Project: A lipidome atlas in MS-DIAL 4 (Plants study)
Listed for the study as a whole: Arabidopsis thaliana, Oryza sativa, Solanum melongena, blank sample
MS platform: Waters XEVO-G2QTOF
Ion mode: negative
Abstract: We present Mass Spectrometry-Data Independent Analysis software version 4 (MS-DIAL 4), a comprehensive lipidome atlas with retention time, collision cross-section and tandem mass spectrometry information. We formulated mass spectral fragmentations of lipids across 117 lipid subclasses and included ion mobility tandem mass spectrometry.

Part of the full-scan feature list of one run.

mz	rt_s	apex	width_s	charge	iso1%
857.618	381	3.4e2	3	-	-
869.564	381	6.5e2	2	-	-
696.473	382	4.8e2	21	-	-
199.804	382	3.4e2	9	-	-
159.978	382	6.6e2	5	-	-
197.806	382	5.7e2	8	-	-
195.813	382	5.6e2	16	-	-
519.441	382	5.0e2	3	-	-
1060.785	382	4.1e2	5	-	-
1074.741	383	7.0e2	3	-	-
825.605	383	6.7e2	3	-	-
599.390	383	5.3e2	3	-	-
1171.740	383	4.6e2	4	-	-
1464.201	383	4.2e2	4	-	-
1441.908	383	4.0e2	5	1	97
1055.779	383	3.7e2	5	-	-
1076.749	383	2.5e2	6	-	-
489.432	384	3.4e2	2	-	-
589.487	384	2.7e2	4	-	-
159.974	384	6.0e2	12	-	-
746.644	385	6.7e2	5	-	-
672.473	385	5.5e2	8	-	-
747.644	385	5.3e2	5	-	-
863.685	385	5.0e2	6	-	-
197.811	385	4.9e2	7	-	-
110.034	385	4.2e2	2	-	-
842.597	385	3.3e2	3	-	-
716.639	385	6.2e2	2	-	-
1018.769	385	3.9e2	6	1	79
871.634	386	6.5e2	5	-	-
123.055	386	5.0e2	2	-	-
667.575	386	6.1e2	4	1	52
743.653	386	5.6e2	4	1	49
1100.764	386	2.7e2	2	-	-
1085.774	387	4.0e2	3	-	-
485.284	387	3.4e2	7	-	-
1065.722	387	3.2e2	6	-	-
765.611	388	5.9e2	5	-	-
1044.755	388	5.1e2	6	-	-
1200.844	388	4.3e2	6	-	-
